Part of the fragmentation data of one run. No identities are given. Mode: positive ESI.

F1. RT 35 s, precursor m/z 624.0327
MZ: [477.987, 540.004, 558.016, 622.029]
i: [5, 11, 4, 100]

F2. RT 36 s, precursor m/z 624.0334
MZ: [477.988, 540.005, 558.014, 622.029]
i: [4, 11, 5, 100]

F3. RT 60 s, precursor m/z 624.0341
MZ: [477.988, 540.005, 558.016, 622.029]
i: [6, 13, 6, 100]

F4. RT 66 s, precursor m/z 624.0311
MZ: [393.969, 477.988, 540.005, 558.015, 622.029]
i: [5, 7, 16, 5, 100]

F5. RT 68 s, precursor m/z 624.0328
MZ: [475.994, 477.989, 540.005, 558.016, 622.030]
i: [4, 6, 14, 5, 100]

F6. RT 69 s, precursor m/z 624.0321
MZ: [477.988, 540.005, 558.015, 622.028]
i: [6, 14, 5, 100]

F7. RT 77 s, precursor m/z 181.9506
MZ: [94.997, 96.974, 97.969, 99.934, 100.930, 101.934, 108.067, 113.962, 114.970, 116.944, 118.942, 122.057, 126.972, 128.934, 138.998, 141.956, 143.004, 155.067, 158.992, 159.969, 164.995, 168.074]
i: [17, 13, 100, 11, 14, 13, 13, 20, 13, 11, 12, 11, 24, 12, 13, 67, 13, 14, 11, 15, 15, 14]

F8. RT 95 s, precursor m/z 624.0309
MZ: [477.988, 540.004, 558.015, 622.029]
i: [6, 13, 4, 100]

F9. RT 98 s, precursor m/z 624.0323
MZ: [477.989, 540.006, 558.016, 622.029]
i: [6, 14, 5, 100]

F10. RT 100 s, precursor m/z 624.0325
MZ: [477.988, 540.005, 558.015, 622.029]
i: [7, 14, 5, 100]

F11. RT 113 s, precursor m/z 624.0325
MZ: [393.968, 455.986, 477.988, 540.005, 558.015, 622.029]
i: [5, 4, 7, 15, 5, 100]

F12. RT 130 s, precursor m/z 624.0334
MZ: [477.988, 540.006, 622.029]
i: [6, 12, 100]

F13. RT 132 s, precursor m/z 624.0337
MZ: [477.989, 540.006, 558.016, 622.029]
i: [7, 16, 4, 100]

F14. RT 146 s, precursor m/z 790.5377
MZ: [109.099, 184.068, 265.245, 267.260, 339.276, 341.294, 342.299, 352.274, 603.515, 605.533, 606.536, 607.540]
i: [4, 5, 8, 10, 6, 10, 5, 11, 6, 100, 38, 12]

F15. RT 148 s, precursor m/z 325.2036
MZ: [95.083, 115.957, 116.968, 118.965, 126.964, 131.079, 139.105, 147.112, 157.984, 163.071, 172.037, 177.084, 178.160, 228.883, 233.121, 233.890, 243.884, 253.107, 281.180, 282.154, 323.184, 325.203]
i: [9, 13, 11, 13, 11, 10, 17, 19, 10, 13, 10, 10, 11, 12, 10, 16, 15, 11, 10, 10, 13, 100]

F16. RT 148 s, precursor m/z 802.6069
MZ: [111.115, 125.127, 149.129, 155.007, 171.110, 184.067, 185.068, 205.186, 265.242, 308.287, 339.275, 340.280, 341.321, 366.363, 471.090, 476.286, 605.531, 606.540, 619.547, 661.594, 662.592, 799.521]
i: [11, 14, 12, 10, 10, 91, 16, 10, 15, 16, 34, 11, 10, 11, 10, 10, 39, 14, 27, 100, 46, 10]

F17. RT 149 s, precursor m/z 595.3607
MZ: [186.089, 190.916, 227.954, 229.132, 293.113, 294.114, 301.132, 303.955, 305.249, 309.238, 325.203, 327.217, 335.103, 347.863, 348.980, 387.092, 441.796, 444.017, 461.318, 461.954, 545.772, 595.361]
i: [8, 8, 8, 8, 8, 8, 8, 8, 10, 9, 11, 27, 11, 11, 8, 9, 8, 8, 8, 9, 8, 100]

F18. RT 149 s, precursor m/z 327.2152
MZ: [95.080, 109.098, 115.083, 117.954, 133.970, 135.111, 149.017, 160.999, 169.117, 171.998, 181.078, 186.999, 189.860, 204.103, 210.875, 211.137, 214.874, 222.865, 310.218, 325.198, 325.264, 327.217]
i: [6, 7, 6, 6, 6, 6, 7, 5, 6, 7, 6, 5, 6, 6, 9, 6, 7, 6, 7, 16, 7, 100]

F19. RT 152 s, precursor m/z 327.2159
MZ: [96.933, 121.096, 142.158, 143.081, 149.018, 149.124, 153.120, 177.160, 186.215, 192.859, 193.096, 217.000, 217.874, 227.061, 245.872, 247.238, 256.888, 257.076, 261.882, 270.306, 325.197, 327.216]
i: [6, 12, 6, 6, 10, 9, 7, 8, 6, 6, 7, 6, 7, 6, 7, 6, 6, 8, 6, 6, 17, 100]

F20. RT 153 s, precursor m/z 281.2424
MZ: [95.084, 121.026, 122.029, 135.114, 149.021, 150.024, 151.028]
i: [7, 14, 5, 4, 100, 22, 5]

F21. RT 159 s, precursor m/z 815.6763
MZ: [184.068, 185.072, 207.992, 627.514, 629.535, 630.534, 631.545, 632.549, 633.565, 634.566]
i: [100, 10, 12, 5, 16, 10, 25, 5, 16, 6]

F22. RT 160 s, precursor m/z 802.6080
MZ: [151.140, 153.121, 184.068, 185.073, 247.234, 264.256, 265.244, 308.285, 339.286, 366.128, 397.373, 427.141, 603.525, 605.531, 606.533, 619.472, 619.546, 620.540, 659.580, 661.593, 662.600, 663.601]
i: [7, 7, 77, 8, 7, 7, 9, 8, 11, 8, 8, 7, 7, 17, 7, 8, 14, 9, 19, 100, 49, 17]

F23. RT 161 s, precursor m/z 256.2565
MZ: [95.084, 115.962, 116.104, 117.959, 125.096, 131.084, 144.136, 155.018, 158.971, 164.991, 170.986, 173.094, 189.003, 197.131, 210.872, 211.115, 215.175, 215.881, 224.157, 239.150, 240.087, 256.255]
i: [15, 11, 16, 8, 10, 10, 8, 8, 8, 12, 14, 9, 9, 11, 8, 8, 13, 10, 9, 13, 13, 100]

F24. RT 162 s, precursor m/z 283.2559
MZ: [95.083, 105.069, 107.082, 109.099, 119.083, 121.099, 131.081, 133.097, 135.113, 143.083, 145.100, 153.121, 154.071, 155.080, 157.097, 171.108, 174.096, 183.115, 185.124, 201.123, 209.130, 215.882]
i: [38, 58, 32, 70, 50, 46, 41, 34, 65, 43, 35, 35, 35, 32, 39, 48, 36, 44, 33, 100, 41, 52]

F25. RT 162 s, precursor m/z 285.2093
MZ: [105.066, 107.080, 109.098, 119.082, 123.108, 133.095, 135.113, 145.094, 159.076, 159.108, 161.088, 163.106, 173.089, 187.139, 201.118, 210.874, 215.135, 217.151, 229.188, 269.210, 283.192, 285.209]
i: [6, 9, 8, 5, 7, 8, 9, 12, 9, 6, 8, 5, 9, 5, 14, 6, 7, 6, 6, 5, 8, 100]

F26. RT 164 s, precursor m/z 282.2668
MZ: [107.079, 111.076, 131.079, 135.110, 150.023, 157.093, 159.112, 163.143, 171.071, 171.109, 173.125, 177.119, 185.124, 187.105, 192.861, 201.118, 211.137, 215.138, 225.124, 228.889, 233.890, 243.166]
i: [77, 60, 73, 69, 73, 82, 58, 54, 56, 76, 85, 60, 70, 58, 59, 78, 64, 63, 52, 58, 65, 100]

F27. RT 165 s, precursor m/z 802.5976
MZ: [95.084, 149.124, 151.141, 184.065, 264.257, 265.242, 266.247, 305.308, 308.285, 310.288, 339.272, 341.291, 397.348, 605.518, 606.522, 617.509, 619.535, 659.567, 660.570, 661.584, 662.588, 663.594]
i: [7, 7, 7, 55, 6, 13, 9, 7, 8, 6, 15, 6, 6, 19, 10, 8, 9, 17, 10, 100, 59, 12]

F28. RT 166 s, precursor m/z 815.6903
MZ: [184.071, 185.076, 207.995, 629.543, 630.546, 631.560, 632.563, 633.576, 634.572]
i: [100, 5, 9, 11, 8, 16, 8, 11, 5]

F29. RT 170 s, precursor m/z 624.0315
MZ: [477.988, 540.005, 558.015, 622.028]
i: [5, 11, 5, 100]

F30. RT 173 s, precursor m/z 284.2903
MZ: [105.069, 107.082, 109.099, 119.087, 133.098, 134.094, 135.077, 135.116, 141.067, 143.082, 145.100, 147.078, 157.099, 159.116, 165.124, 172.087, 175.147, 185.127, 203.146, 269.223, 282.216, 284.290]
i: [22, 14, 16, 13, 19, 34, 14, 16, 14, 22, 14, 17, 14, 14, 15, 13, 14, 18, 13, 21, 36, 100]

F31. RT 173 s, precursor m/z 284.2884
MZ: [105.066, 133.095, 134.094, 135.078, 143.082, 145.097, 147.112, 149.130, 157.098, 161.093, 161.128, 163.110, 171.078, 171.111, 177.125, 211.133, 213.160, 217.151, 231.173, 269.222, 282.215, 284.289]
i: [25, 23, 75, 26, 32, 35, 21, 21, 22, 32, 24, 23, 22, 31, 27, 34, 27, 31, 23, 23, 22, 100]

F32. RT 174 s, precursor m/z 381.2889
MZ: [109.068, 109.101, 121.009, 121.101, 128.103, 135.115, 137.130, 155.019, 170.154, 184.184, 201.995, 212.227, 213.189, 214.247, 219.171, 263.127, 303.310, 303.360, 336.017, 338.134, 338.332, 381.290]
i: [39, 35, 34, 39, 39, 62, 31, 37, 33, 30, 31, 30, 32, 100, 33, 31, 79, 38, 31, 31, 51, 36]

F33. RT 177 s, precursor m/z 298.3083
MZ: [107.081, 108.091, 117.096, 123.116, 128.066, 134.108, 135.121, 145.100, 149.027, 153.121, 161.139, 170.096, 181.071, 187.155, 195.099, 224.083, 229.125, 256.262, 257.185, 265.137, 296.303, 298.309]
i: [12, 11, 12, 11, 11, 11, 13, 11, 11, 11, 14, 12, 11, 11, 12, 11, 12, 17, 11, 11, 19, 100]

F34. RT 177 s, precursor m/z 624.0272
MZ: [477.986, 540.002, 558.008, 622.024]
i: [6, 13, 5, 100]

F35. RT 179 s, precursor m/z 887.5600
MZ: [109.100, 119.087, 121.099, 133.098, 155.007, 171.114, 184.074, 185.132, 203.176, 267.270, 269.222, 283.018, 341.305, 342.310, 345.158, 605.547, 606.554, 627.533, 628.538, 629.545, 885.535, 887.557]
i: [10, 9, 9, 9, 12, 11, 12, 9, 13, 10, 9, 87, 65, 15, 9, 11, 20, 100, 32, 45, 11, 9]

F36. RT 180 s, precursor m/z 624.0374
MZ: [475.995, 477.992, 540.010, 622.033]
i: [5, 5, 15, 100]

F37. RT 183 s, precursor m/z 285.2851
MZ: [105.072, 111.090, 115.967, 123.119, 131.093, 131.114, 135.116, 145.105, 147.122, 157.102, 159.121, 161.098, 165.135, 183.119, 186.142, 210.889, 221.077, 231.182, 232.878, 235.905, 245.203, 254.184]
i: [42, 44, 58, 43, 42, 51, 50, 52, 56, 84, 94, 58, 41, 52, 40, 100, 41, 61, 59, 49, 47, 49]

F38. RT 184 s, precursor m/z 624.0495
MZ: [455.998, 478.000, 540.018, 622.043]
i: [4, 7, 12, 100]

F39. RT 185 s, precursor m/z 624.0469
MZ: [476.001, 477.998, 540.018, 558.027, 622.043]
i: [5, 6, 16, 4, 100]

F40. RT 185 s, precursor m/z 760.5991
MZ: [184.077, 185.080, 339.295, 577.533, 578.533, 760.589]
i: [100, 11, 5, 17, 6, 4]

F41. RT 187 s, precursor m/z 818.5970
MZ: [109.102, 184.076, 185.080, 339.287, 352.287, 606.557, 630.564, 631.570, 632.575, 633.588, 634.589, 635.589, 675.639, 816.709]
i: [4, 100, 7, 5, 5, 5, 10, 23, 15, 35, 21, 5, 4, 6]

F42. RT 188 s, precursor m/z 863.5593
MZ: [95.087, 109.100, 135.116, 151.144, 184.072, 203.210, 207.998, 249.158, 265.251, 267.265, 283.022, 289.198, 339.284, 342.306, 579.530, 602.511, 603.533, 604.538, 605.548, 606.555, 607.558, 631.564]
i: [14, 10, 9, 10, 33, 6, 9, 6, 14, 7, 20, 6, 7, 6, 6, 7, 100, 37, 65, 16, 10, 8]

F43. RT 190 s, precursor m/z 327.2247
MZ: [93.070, 102.084, 123.116, 172.991, 181.102, 193.893, 215.882, 216.150, 217.882, 220.878, 227.098, 228.889, 230.873, 233.895, 234.899, 238.875, 243.882, 259.174, 284.186, 286.284, 325.213, 327.226]
i: [11, 13, 10, 10, 10, 11, 21, 11, 14, 10, 11, 10, 14, 14, 13, 17, 18, 10, 12, 12, 11, 100]

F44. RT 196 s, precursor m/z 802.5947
MZ: [97.095, 123.114, 155.003, 168.059, 184.066, 265.243, 266.245, 267.255, 339.277, 395.111, 448.661, 545.794, 569.141, 577.036, 605.530, 606.530, 619.541, 659.567, 661.582, 661.675, 662.591, 663.587]
i: [8, 6, 6, 8, 38, 15, 6, 6, 11, 6, 6, 6, 6, 6, 12, 10, 9, 14, 100, 8, 31, 16]

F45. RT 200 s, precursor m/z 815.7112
MZ: [109.101, 184.077, 185.076, 208.002, 341.312, 352.291, 605.559, 627.547, 629.561, 630.566, 631.573, 632.580, 633.590, 634.592, 673.626]
i: [5, 100, 5, 10, 5, 4, 8, 7, 16, 11, 23, 16, 29, 6, 7]

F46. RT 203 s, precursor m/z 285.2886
MZ: [115.967, 116.975, 117.962, 118.967, 135.082, 174.866, 192.881, 194.876, 202.877, 204.872, 210.892, 212.886, 215.895, 217.892, 220.876, 228.906, 230.887, 231.871, 233.909, 235.902, 240.882, 252.920]
i: [62, 22, 21, 21, 30, 22, 100, 46, 46, 21, 63, 54, 58, 50, 52, 37, 37, 28, 47, 44, 37, 21]

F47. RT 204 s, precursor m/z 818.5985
MZ: [98.987, 112.123, 121.101, 125.002, 163.150, 184.076, 185.079, 265.258, 277.296, 426.960, 602.394, 605.554, 606.565, 629.560, 630.526, 630.569, 631.576, 632.575, 633.588, 633.694, 634.589, 635.589]
i: [6, 6, 6, 5, 5, 100, 10, 5, 6, 5, 5, 11, 5, 9, 5, 8, 29, 20, 28, 7, 22, 9]

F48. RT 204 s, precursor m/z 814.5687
MZ: [109.102, 135.121, 163.152, 184.076, 207.999, 209.006, 264.270, 265.261, 267.277, 293.290, 339.293, 341.310, 342.310, 605.560, 606.569, 627.548, 628.545, 629.562, 630.554, 631.574, 632.576, 633.587]
i: [6, 6, 8, 100, 21, 6, 5, 5, 6, 4, 5, 8, 5, 8, 7, 7, 10, 22, 11, 21, 10, 22]

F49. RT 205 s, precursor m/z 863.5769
MZ: [109.102, 135.118, 159.145, 184.079, 185.076, 245.227, 247.242, 264.255, 265.256, 267.278, 341.310, 361.282, 367.318, 580.535, 601.523, 602.531, 603.540, 604.544, 605.556, 606.569, 675.636, 676.639]
i: [8, 9, 7, 12, 13, 7, 7, 7, 7, 10, 13, 8, 7, 9, 15, 9, 100, 48, 83, 33, 11, 7]

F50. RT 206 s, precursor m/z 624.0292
MZ: [393.966, 477.987, 540.003, 558.012, 622.027]
i: [5, 6, 13, 5, 100]

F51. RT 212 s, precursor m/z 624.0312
MZ: [415.969, 475.994, 477.988, 540.005, 558.017, 622.029]
i: [4, 5, 9, 14, 6, 100]

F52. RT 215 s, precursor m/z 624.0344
MZ: [393.969, 477.990, 540.005, 558.018, 622.029]
i: [4, 5, 17, 4, 100]

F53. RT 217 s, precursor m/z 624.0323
MZ: [393.971, 475.993, 477.990, 540.007, 558.014, 622.029]
i: [5, 4, 6, 15, 5, 100]

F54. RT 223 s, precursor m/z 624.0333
MZ: [477.988, 540.006, 558.016, 622.029]
i: [8, 16, 6, 100]

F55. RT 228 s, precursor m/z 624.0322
MZ: [393.971, 477.988, 540.005, 558.018, 622.029]
i: [5, 6, 14, 5, 100]

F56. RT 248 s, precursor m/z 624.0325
MZ: [477.989, 540.006, 558.015, 622.029]
i: [6, 14, 4, 100]

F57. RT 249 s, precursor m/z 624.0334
MZ: [477.989, 540.005, 558.014, 622.029]
i: [5, 14, 6, 100]

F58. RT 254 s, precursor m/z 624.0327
MZ: [477.988, 540.006, 622.030]
i: [4, 13, 100]

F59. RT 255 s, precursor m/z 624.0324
MZ: [393.969, 475.993, 477.989, 540.006, 558.014, 622.029]
i: [6, 5, 6, 16, 5, 100]

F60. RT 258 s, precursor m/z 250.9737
MZ: [85.912, 97.990, 113.963, 114.966, 115.959, 116.964, 117.993, 133.970, 156.978, 161.870, 165.008, 165.911, 167.917, 167.955, 168.921, 170.960, 172.885, 186.935, 194.138, 203.937, 211.990, 218.876]
i: [9, 14, 9, 9, 100, 14, 9, 19, 9, 10, 9, 10, 29, 11, 14, 16, 11, 10, 10, 23, 9, 9]

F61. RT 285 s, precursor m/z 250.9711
MZ: [96.936, 98.982, 99.950, 113.965, 114.959, 115.960, 116.961, 116.985, 130.922, 131.977, 133.970, 138.968, 156.988, 161.135, 167.915, 170.884, 196.928, 198.933, 203.946, 207.921, 226.894, 233.152]
i: [11, 7, 7, 7, 9, 100, 10, 7, 7, 12, 32, 8, 9, 8, 13, 7, 7, 13, 10, 7, 8, 7]

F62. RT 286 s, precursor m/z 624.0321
MZ: [477.987, 540.006, 558.015, 622.029]
i: [6, 13, 5, 100]

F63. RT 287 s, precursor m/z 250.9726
MZ: [92.951, 97.066, 113.968, 114.957, 115.959, 117.962, 128.962, 133.969, 138.984, 151.981, 152.986, 165.906, 167.916, 174.991, 178.917, 189.054, 193.945, 198.878, 201.920, 206.922, 211.938, 229.913]
i: [5, 5, 10, 5, 100, 7, 6, 26, 5, 14, 6, 5, 7, 5, 7, 6, 6, 6, 5, 5, 5, 5]

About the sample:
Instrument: maXis
Run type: blank
Method: aqueous extract, maXis
Title: Human dataset
